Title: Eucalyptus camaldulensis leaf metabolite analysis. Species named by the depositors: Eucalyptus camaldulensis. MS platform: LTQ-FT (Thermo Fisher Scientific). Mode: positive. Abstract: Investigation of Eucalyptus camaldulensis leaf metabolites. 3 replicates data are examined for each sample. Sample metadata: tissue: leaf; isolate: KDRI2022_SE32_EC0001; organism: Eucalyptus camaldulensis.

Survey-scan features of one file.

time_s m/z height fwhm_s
1418 508.185 1.1e4 9
1420 236.184 2.0e4 9
1420 422.166 1.3e4 8
1421 235.177 3.4e4 30
1421 427.122 1.3e4 9
1421 469.354 1.1e4 18
1423 361.147 3.5e4 5
1423 406.165 1.4e4 25
1424 406.111 1.1e4 11
1426 452.213 1.1e4 9
1427 509.223 6.5e4 13
1427 506.221 3.0e4 9
1427 435.187 1.3e4 6
1429 441.174 4.1e4 13
1429 491.213 2.7e4 18
1429 339.165 2.0e4 6
1430 869.365 5.6e4 12
1430 512.271 5.1e4 10
1430 517.226 3.8e4 10
1430 358.138 2.1e4 6
1430 864.409 1.5e4 12
1430 869.314 1.5e4 12
1430 869.347 1.3e4 6
1430 436.218 1.1e4 7
1432 495.244 6.0e4 9
1432 855.386 5.3e4 9
1432 523.187 4.1e4 9
1432 850.431 3.6e4 9
1432 309.998 3.5e4 21
1432 688.235 2.3e4 6
1432 411.163 2.2e4 9
1432 847.383 1.9e4 7
1432 749.322 1.8e4 6
1432 611.288 1.7e4 46
1432 1119.728 1.5e4 18
1432 406.208 1.4e4 10
1433 356.183 7.6e4 12
1433 380.033 7.2e4 51
1433 696.298 5.1e4 9
1433 692.266 3.3e4 9
1433 947.441 3.0e4 16
1433 311.995 1.9e4 33
1433 979.496 1.4e4 13
1433 677.293 1.2e4 9
1433 625.276 1.1e4 25
1435 694.317 5.2e4 10
1435 721.289 3.4e4 10
1435 1053.430 2.8e4 10
1435 354.107 2.6e4 9
1435 501.219 2.2e4 7
1435 861.847 1.3e4 6
1435 230.086 1.2e4 13
1435 398.202 1.1e4 10
1436 308.001 5.6e4 33
1436 715.271 3.4e4 13
1436 1037.466 3.1e4 9
1436 619.319 1.7e4 7
1436 677.312 1.5e4 7
1436 1102.702 1.5e4 23
1436 501.178 1.4e4 9
1436 527.228 1.4e4 10
1436 339.157 1.3e4 7
1437 839.354 4.2e4 9
1437 834.399 2.7e4 9
1437 361.155 2.0e4 10
1437 721.252 1.2e4 9
1437 610.212 1.2e4 16
1442 710.288 3.3e4 13
1446 534.182 3.8e4 11
1448 377.075 6.3e4 19
1448 372.120 4.5e4 20
1448 356.097 4.4e4 10
1448 726.189 4.0e4 15
1448 480.715 3.9e4 10
1448 309.998 3.7e4 26
1448 372.134 3.2e4 15
1448 377.090 3.2e4 20
1448 905.165 1.5e4 12
1448 551.134 1.2e4 12
1450 963.379 2.9e4 22
1450 753.164 2.5e4 14
1450 731.214 1.7e4 12
1450 444.208 1.1e4 8
1452 905.222 6.2e4 12
1452 308.001 4.3e4 12
1452 728.136 2.2e4 12
1452 1083.273 2.1e4 8
1452 551.103 1.0e4 14
1454 394.590 4.5e4 17
1454 663.137 3.3e4 15
1454 1085.198 1.6e4 12
1454 727.193 1.4e4 10
1455 236.184 2.0e4 10
1455 271.188 1.7e4 9
1457 235.177 4.0e4 43
1457 258.568 2.1e4 20
1457 705.201 2.1e4 7
1457 987.466 1.6e4 11
1457 406.165 1.6e4 12
1461 351.105 2.4e4 8
1461 526.250 1.6e4 10
1461 531.206 1.3e4 8
1461 609.272 1.2e4 12
1462 751.208 5.3e4 10
1462 315.071 3.3e4 13
1462 249.206 1.1e4 46
1464 421.168 3.1e4 8
1464 333.082 2.8e4 7
1464 427.121 2.2e4 7
1464 983.404 2.0e4 8
1464 271.188 1.8e4 13
1464 392.145 1.3e4 11
1464 397.116 1.3e4 8
1464 497.164 1.0e4 7
1466 743.275 6.2e4 10
1466 463.179 6.1e4 18
1466 771.193 3.9e4 8
1466 458.224 3.8e4 21
1466 309.998 3.2e4 11
1466 738.319 3.1e4 8
1466 364.188 2.9e4 13
1466 378.025 2.6e4 27
1466 771.219 2.5e4 8
1466 397.100 2.3e4 11
1466 375.119 2.2e4 10
1466 422.166 1.9e4 8
1466 810.401 1.8e4 37
1466 364.201 1.7e4 13
1466 766.238 1.7e4 7
1466 767.239 1.4e4 8
1466 438.137 1.3e4 11
1466 394.102 1.3e4 8
1466 540.613 1.1e4 16
1468 715.316 3.0e4 13
1469 369.143 2.7e4 13
1469 710.360 1.2e4 9
1471 799.265 2.9e4 7
1471 309.998 2.6e4 5
1471 794.310 2.4e4 9
1471 388.161 1.7e4 16
1472 405.174 4.4e4 9
1472 766.351 1.7e4 8
1472 394.139 1.2e4 6
1474 771.307 4.2e4 11
1474 420.175 4.0e4 9
1474 827.297 3.2e4 6
1474 420.193 2.9e4 8
1474 425.130 2.3e4 11
1475 511.143 4.2e4 10
1475 506.188 3.8e4 11
1475 309.998 3.2e4 17
1475 377.042 3.0e4 46
1475 822.342 2.5e4 6
1475 487.113 1.6e4 10
1475 1011.437 1.5e4 6
1475 713.194 1.1e4 6
1477 501.195 3.1e4 15
1477 496.240 2.9e4 14
1478 236.184 1.9e4 27
1478 271.183 1.3e4 11
1478 379.029 1.1e4 7
1482 357.152 1.4e4 14
1482 811.922 1.3e4 79
1482 377.179 1.2e4 9
1485 611.161 6.7e4 9
1485 512.271 5.7e4 13
1485 517.226 5.4e4 13
1485 633.144 3.7e4 9
1485 495.244 3.1e4 13
1485 374.145 2.4e4 11
1485 531.205 1.3e4 16
1488 526.250 1.6e4 16
1488 512.235 1.4e4 8
1490 373.184 5.1e4 12
1490 672.287 3.1e4 8
1490 677.243 2.4e4 6
1490 406.196 1.2e4 8
1490 351.129 1.1e4 8
1491 411.163 6.4e4 8
1491 406.208 4.8e4 12
1491 405.173 2.0e4 8
1491 271.188 1.7e4 10
1491 400.218 1.5e4 10
1491 446.200 1.3e4 10
1491 373.174 1.3e4 10
1491 805.131 1.1e4 17
1493 368.228 2.5e4 12
1493 333.191 1.2e4 14
1494 309.999 2.8e4 11
1494 386.058 1.7e4 7
1496 481.229 5.4e4 12
1496 503.211 4.8e4 12
1496 378.025 2.9e4 36
1496 236.184 2.4e4 12
1496 424.218 2.2e4 11
1496 378.032 1.9e4 14
1498 652.172 3.8e4 13
1498 351.049 3.7e4 14
1498 674.154 3.7e4 13
1498 427.085 3.6e4 14
